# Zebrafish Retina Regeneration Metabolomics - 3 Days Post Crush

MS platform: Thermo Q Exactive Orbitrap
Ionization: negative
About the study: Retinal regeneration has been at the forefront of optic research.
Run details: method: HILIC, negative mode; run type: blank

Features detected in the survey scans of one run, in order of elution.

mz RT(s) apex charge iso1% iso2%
196.994 453 2.4e4 - - -
248.974 453 2.4e4 - - -
222.955 453 2.1e4 - - -
136.014 453 2.0e4 - - -
168.980 453 1.8e4 - - -
163.025 454 5.4e4 - - -
198.917 454 4.5e4 - - -
268.901 454 3.3e4 - - -
190.948 454 2.4e4 - - -
117.924 454 2.3e4 - - -
178.972 454 2.3e4 - - -
171.138 454 2.0e4 - - -
152.034 454 1.7e4 - - -
130.058 454 1.7e4 - - -
188.951 455 3.9e4 - - -
252.924 455 3.5e4 - - -
194.910 455 3.2e4 - - -
314.931 455 3.1e4 - - -
136.891 455 2.9e4 - - -
215.015 455 2.5e4 - - -
179.071 455 2.4e4 - - -
235.908 455 2.2e4 - - -
232.979 455 2.1e4 - - -
258.974 455 2.0e4 - - -
356.908 456 2.7e4 - - -
315.938 456 2.3e4 - - -
242.900 457 3.1e4 - - -
189.939 457 2.6e4 - - -
206.905 457 1.8e4 - - -
425.837 458 2.1e4 - - -
339.868 458 1.9e4 - - -
150.066 459 6.2e4 - - -
289.885 459 2.6e4 - - -
341.857 459 1.9e4 - - -
123.945 460 2.6e4 - - -
137.090 460 2.6e4 - - -
343.834 460 2.5e4 - - -
310.887 460 2.1e4 - - -
161.045 460 2.1e4 - - -
147.920 460 1.9e4 - - -
164.101 460 1.8e4 - - -
336.865 460 1.8e4 - - -
340.836 461 3.1e4 - - -
147.941 461 3.0e4 - - -
142.995 461 2.8e4 - - -
245.898 461 2.7e4 - - -
406.853 461 2.3e4 - - -
320.886 461 2.3e4 - - -
99.044 461 2.0e4 - - -
195.913 461 1.9e4 - - -
178.948 461 1.8e4 - - -
403.855 462 5.6e4 - - -
226.927 462 4.7e4 - - -
214.859 462 2.1e4 - - -
400.857 463 3.6e4 - - -
136.909 463 2.2e4 - - -
212.927 463 2.0e4 - - -
128.958 463 1.9e4 - - -
96.975 463 1.7e4 - - -
159.892 464 3.2e4 - - -
128.009 464 2.6e4 - - -
408.823 464 2.0e4 - - -
181.991 464 2.0e4 - - -
153.030 464 1.6e4 - - -
323.885 465 1.9e4 - - -
334.902 465 1.8e4 - - -
112.982 466 2.8e4 - - -
213.071 466 2.0e4 - - -
408.906 468 2.9e4 - - -
109.998 468 2.5e4 - - -
316.897 468 1.8e4 - - -
242.943 470 7.9e4 - - -
124.039 470 1.6e4 - - -
210.909 471 2.4e4 - - -
126.904 472 9.3e4 - - -
116.963 472 2.6e4 - - -
405.855 473 2.8e4 - - -
396.891 473 2.5e4 - - -
217.016 473 2.4e4 - - -
310.931 474 3.1e4 - - -
218.853 474 1.7e4 - - -
411.856 474 1.7e4 - - -
150.939 475 2.5e4 - - -
276.927 475 2.3e4 - - -
132.056 475 2.3e4 - - -
69.008 475 2.2e4 - - -
276.879 475 2.0e4 - - -
130.058 475 2.0e4 - - -
174.001 476 2.5e4 - - -
236.979 476 2.2e4 - - -
187.133 476 2.1e4 - - -
173.045 476 2.0e4 - - -
199.133 477 2.2e4 - - -
128.958 477 2.1e4 - - -
288.947 477 2.0e4 - - -
203.947 478 2.0e4 - - -
289.945 478 1.7e4 - - -
116.925 480 6.9e4 - - -
101.980 480 5.9e4 - - -
256.959 480 4.0e4 - - -
174.961 480 2.8e4 - - -
140.024 480 2.6e4 - - -
131.035 480 2.4e4 - - -
136.039 480 1.9e4 - - -
133.922 481 2.6e4 - - -
118.029 481 2.2e4 - - -
194.900 482 3.1e4 - - -
191.107 482 2.3e4 - - -
217.853 483 1.4e5 - - -
294.831 483 1.4e5 - - -
196.902 483 1.4e5 - - -
136.891 483 8.6e4 - - -
197.909 483 8.1e4 - - -
198.885 483 7.7e4 - - -
267.871 483 6.5e4 - - -
214.859 483 6.0e4 - - -
264.872 483 5.4e4 - - -
194.936 483 5.3e4 - - -
185.947 483 5.2e4 - - -
199.850 483 4.7e4 - - -
335.858 483 4.4e4 - - -
194.909 483 4.4e4 - - -
328.861 483 4.2e4 - - -
154.918 483 4.1e4 - - -
284.906 483 3.5e4 - - -
358.860 483 2.6e4 - - -
254.917 484 1.3e5 - - -
260.873 484 1.3e5 - - -
242.873 484 1.2e5 - - -
196.904 484 1.1e5 - - -
122.968 484 1.1e5 - - -
214.879 484 9.9e4 - - -
271.897 484 9.8e4 - - -
199.883 484 9.2e4 - - -
340.796 484 7.6e4 - - -
178.902 484 7.0e4 - - -
306.888 484 6.6e4 - - -
194.900 484 5.9e4 - - -
338.795 484 5.7e4 - - -
320.062 484 5.6e4 - - -
183.934 484 5.3e4 - - -
181.937 484 5.1e4 - - -
337.796 484 5.1e4 - - -
334.797 484 4.8e4 - - -
80.915 484 4.4e4 - - -
248.900 484 4.2e4 - - -
210.900 484 4.2e4 - - -
202.948 484 3.6e4 - - -
322.904 484 3.6e4 - - -
311.169 484 3.0e4 - - -
212.910 484 2.8e4 - - -
332.860 484 2.5e4 - - -
213.071 484 2.0e4 - - -
195.913 485 3.1e4 - - -
229.025 485 2.3e4 - - -
91.004 486 5.1e4 - - -
291.857 486 2.8e4 - - -
134.949 488 4.3e4 - - -
342.894 490 4.0e4 - - -
201.906 490 3.5e4 - - -
324.883 490 3.0e4 - - -
173.003 490 3.0e4 - - -
144.056 490 2.8e4 - - -
270.898 491 3.0e4 - - -
190.948 491 2.4e4 - - -
253.886 491 2.3e4 - - -
426.022 492 6.5e4 - - -
252.924 492 5.5e4 - - -
210.938 492 3.3e4 - - -
362.876 492 3.0e4 - - -
210.909 492 2.7e4 - - -
213.908 492 2.6e4 - - -
257.925 492 2.3e4 - - -
334.873 493 5.0e4 - - -
88.987 493 4.2e4 - - -
352.884 493 2.9e4 - - -
164.895 493 2.9e4 - - -
248.974 493 2.5e4 - - -
236.916 494 8.0e4 - - -
256.959 494 5.0e4 - - -
301.912 494 4.3e4 - - -
159.893 494 4.1e4 - - -
308.099 494 3.7e4 - - -
358.904 494 3.1e4 - - -
290.905 494 3.1e4 - - -
320.850 494 2.9e4 - - -
312.906 494 2.7e4 - - -
281.896 494 2.6e4 - - -
234.914 494 2.5e4 - - -
448.004 494 2.3e4 - - -
239.059 494 2.3e4 - - -
498.823 494 2.2e4 - - -
103.002 494 2.1e4 - - -
429.845 495 7.0e4 - - -
212.927 495 7.0e4 - - -
346.879 495 4.5e4 - - -
268.942 495 3.8e4 - - -
430.835 495 3.8e4 - - -
126.018 495 3.7e4 - - -
448.846 495 3.4e4 - - -
